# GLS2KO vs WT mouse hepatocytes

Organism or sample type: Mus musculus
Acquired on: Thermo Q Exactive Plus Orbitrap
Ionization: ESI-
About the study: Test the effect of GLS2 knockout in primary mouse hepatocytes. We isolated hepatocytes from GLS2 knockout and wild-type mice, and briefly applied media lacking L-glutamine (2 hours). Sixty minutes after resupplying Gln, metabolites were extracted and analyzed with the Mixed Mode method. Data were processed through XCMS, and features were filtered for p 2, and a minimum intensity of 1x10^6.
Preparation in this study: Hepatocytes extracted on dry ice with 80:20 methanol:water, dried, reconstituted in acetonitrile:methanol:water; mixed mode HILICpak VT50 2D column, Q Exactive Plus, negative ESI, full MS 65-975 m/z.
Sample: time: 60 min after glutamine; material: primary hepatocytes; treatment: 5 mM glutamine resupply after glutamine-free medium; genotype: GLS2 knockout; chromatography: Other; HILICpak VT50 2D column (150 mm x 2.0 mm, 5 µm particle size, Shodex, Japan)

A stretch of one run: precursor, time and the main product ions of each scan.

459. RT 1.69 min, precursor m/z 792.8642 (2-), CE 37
strong (>30%): 112.986 248.961
medium (5-30%): 180.973 316.949 384.936
weak (<5%): 452.924

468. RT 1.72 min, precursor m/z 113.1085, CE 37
strong (>30%): 57.099 72.316 79.186 84.991 87.553 95.432

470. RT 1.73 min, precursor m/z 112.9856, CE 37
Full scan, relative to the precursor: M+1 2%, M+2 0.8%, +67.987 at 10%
strong (>30%): 84.991
medium (5-30%): 51.999 69.498 72.445

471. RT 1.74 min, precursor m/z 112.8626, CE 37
strong (>30%): 84.991
medium (5-30%): 74.280

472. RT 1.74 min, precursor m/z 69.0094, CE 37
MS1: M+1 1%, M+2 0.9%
strong (>30%): 69.010
weak (<5%): 55.486 55.538 58.302

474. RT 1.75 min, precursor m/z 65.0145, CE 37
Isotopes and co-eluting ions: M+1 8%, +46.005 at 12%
strong (>30%): 65.015
medium (5-30%): 64.007
weak (<5%): 64.961

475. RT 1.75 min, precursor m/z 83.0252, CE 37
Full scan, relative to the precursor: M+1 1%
strong (>30%): 83.025
weak (<5%): 51.184 55.754 76.824

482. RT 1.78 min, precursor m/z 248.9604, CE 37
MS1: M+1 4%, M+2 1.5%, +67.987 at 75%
strong (>30%): 112.986 114.990
medium (5-30%): 149.026
weak (<5%): 58.038 238.938

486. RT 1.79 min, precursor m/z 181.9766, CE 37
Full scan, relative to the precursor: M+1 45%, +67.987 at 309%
strong (>30%): 112.986 113.989
medium (5-30%): 72.026

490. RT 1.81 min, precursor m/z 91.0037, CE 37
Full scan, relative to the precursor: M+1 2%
strong (>30%): 50.003
medium (5-30%): 54.995

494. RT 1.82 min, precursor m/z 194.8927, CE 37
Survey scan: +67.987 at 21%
strong (>30%): 126.905
weak (<5%): 70.954 70.958 194.893

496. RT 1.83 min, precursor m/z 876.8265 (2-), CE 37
strong (>30%): 112.986 248.961 316.948
medium (5-30%): 180.973 384.937 452.925

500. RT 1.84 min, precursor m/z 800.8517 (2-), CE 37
strong (>30%): 112.986 248.961
medium (5-30%): 180.974 316.948 384.936
weak (<5%): 78.150 112.178 159.420 195.455 452.923 544.116 682.503

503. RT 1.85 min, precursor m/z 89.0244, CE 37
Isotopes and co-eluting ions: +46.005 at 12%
strong (>30%): 70.462 89.024
medium (5-30%): 60.320 84.759

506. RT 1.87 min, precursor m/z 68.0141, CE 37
strong (>30%): 50.003 68.014

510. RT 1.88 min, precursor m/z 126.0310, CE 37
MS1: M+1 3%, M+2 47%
strong (>30%): 66.704 72.151 84.616 126.031

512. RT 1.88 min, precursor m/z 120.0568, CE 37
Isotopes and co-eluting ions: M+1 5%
strong (>30%): 120.057
medium (5-30%): 100.131
weak (<5%): 105.184

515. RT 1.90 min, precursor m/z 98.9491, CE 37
strong (>30%): 98.949
weak (<5%): 50.003 56.771 74.632 82.954

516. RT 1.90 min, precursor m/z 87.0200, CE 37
strong (>30%): 56.994 61.830 81.152 87.020

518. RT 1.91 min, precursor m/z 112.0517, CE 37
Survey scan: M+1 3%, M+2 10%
strong (>30%): 112.052
weak (<5%): 51.320 72.846

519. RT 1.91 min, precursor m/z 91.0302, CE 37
strong (>30%): 91.030
medium (5-30%): 50.003 61.331

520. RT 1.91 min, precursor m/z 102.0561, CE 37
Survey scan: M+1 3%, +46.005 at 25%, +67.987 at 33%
strong (>30%): 50.448 54.339 86.794 102.056

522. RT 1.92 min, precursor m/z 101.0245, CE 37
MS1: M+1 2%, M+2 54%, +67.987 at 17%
strong (>30%): 63.019 82.061 101.025

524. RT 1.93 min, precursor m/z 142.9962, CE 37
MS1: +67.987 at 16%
strong (>30%): 75.009
medium (5-30%): 116.026
weak (<5%): 99.914 135.065

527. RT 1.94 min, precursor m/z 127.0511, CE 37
strong (>30%): 126.905
weak (<5%): 127.049

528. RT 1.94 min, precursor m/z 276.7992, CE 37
strong (>30%): 126.905 276.799

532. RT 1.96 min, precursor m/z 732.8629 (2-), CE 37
strong (>30%): 112.986 248.960
medium (5-30%): 180.973 316.948
weak (<5%): 59.528 62.838 75.846 79.469 91.500 106.914 158.715 186.838

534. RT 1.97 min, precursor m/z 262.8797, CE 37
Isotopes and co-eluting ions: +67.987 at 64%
strong (>30%): 126.905 194.893

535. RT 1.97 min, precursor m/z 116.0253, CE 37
strong (>30%): 89.015 116.026
medium (5-30%): 65.014 65.145
weak (<5%): 106.817

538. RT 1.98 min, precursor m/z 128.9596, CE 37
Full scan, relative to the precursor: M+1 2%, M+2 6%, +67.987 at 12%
strong (>30%): 50.265 71.700 72.352 81.576 83.306

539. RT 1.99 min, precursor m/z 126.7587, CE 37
strong (>30%): 126.905
weak (<5%): 126.757 127.048

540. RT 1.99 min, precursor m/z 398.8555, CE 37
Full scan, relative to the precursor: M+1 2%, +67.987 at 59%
strong (>30%): 126.905 194.893

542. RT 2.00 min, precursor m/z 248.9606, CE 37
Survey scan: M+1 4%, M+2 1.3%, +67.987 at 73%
strong (>30%): 112.986

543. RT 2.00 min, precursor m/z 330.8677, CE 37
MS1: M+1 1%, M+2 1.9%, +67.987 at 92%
strong (>30%): 126.905 194.893
weak (<5%): 112.986

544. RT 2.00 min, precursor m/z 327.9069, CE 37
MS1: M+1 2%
strong (>30%): 126.905

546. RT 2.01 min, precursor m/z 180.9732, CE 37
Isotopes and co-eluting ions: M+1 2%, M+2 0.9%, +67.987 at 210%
strong (>30%): 112.986

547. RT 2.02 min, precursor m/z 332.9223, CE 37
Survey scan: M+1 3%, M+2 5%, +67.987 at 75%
strong (>30%): 112.986
medium (5-30%): 180.973

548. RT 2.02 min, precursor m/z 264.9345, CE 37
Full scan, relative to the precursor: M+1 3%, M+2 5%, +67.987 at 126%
strong (>30%): 112.986

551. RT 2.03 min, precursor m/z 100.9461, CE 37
strong (>30%): 100.946
medium (5-30%): 71.075
weak (<5%): 57.034 84.951

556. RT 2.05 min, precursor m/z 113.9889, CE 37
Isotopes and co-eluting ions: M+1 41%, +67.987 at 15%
strong (>30%): 52.561 62.756 83.199 86.286

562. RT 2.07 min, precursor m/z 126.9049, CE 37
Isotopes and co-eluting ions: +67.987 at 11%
strong (>30%): 126.905
weak (<5%): 127.049

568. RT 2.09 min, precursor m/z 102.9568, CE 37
strong (>30%): 59.014
medium (5-30%): 50.059 54.945 69.986

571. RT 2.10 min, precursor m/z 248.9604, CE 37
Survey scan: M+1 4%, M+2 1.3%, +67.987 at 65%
strong (>30%): 112.986 113.989
weak (<5%): 97.034 102.120 202.025

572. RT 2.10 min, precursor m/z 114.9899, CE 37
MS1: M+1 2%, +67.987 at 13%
strong (>30%): 73.041
medium (5-30%): 55.423 69.135

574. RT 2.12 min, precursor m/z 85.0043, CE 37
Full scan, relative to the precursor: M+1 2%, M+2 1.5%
strong (>30%): 85.004
medium (5-30%): 57.993
weak (<5%): 71.216

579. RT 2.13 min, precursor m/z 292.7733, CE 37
strong (>30%): 126.905 292.774
weak (<5%): 71.254 71.258

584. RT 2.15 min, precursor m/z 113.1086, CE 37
strong (>30%): 74.463 84.991

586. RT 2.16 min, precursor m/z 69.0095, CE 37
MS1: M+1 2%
strong (>30%): 69.010
weak (<5%): 51.007 52.229 57.940

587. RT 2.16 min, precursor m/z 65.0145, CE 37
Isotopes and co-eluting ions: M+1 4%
strong (>30%): 65.015
medium (5-30%): 64.007

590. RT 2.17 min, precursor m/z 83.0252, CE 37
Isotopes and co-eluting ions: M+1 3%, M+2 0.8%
strong (>30%): 83.025
weak (<5%): 63.268 72.640 73.013 73.348 79.656

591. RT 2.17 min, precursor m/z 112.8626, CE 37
strong (>30%): 68.996 71.433
medium (5-30%): 63.860 76.666 84.991
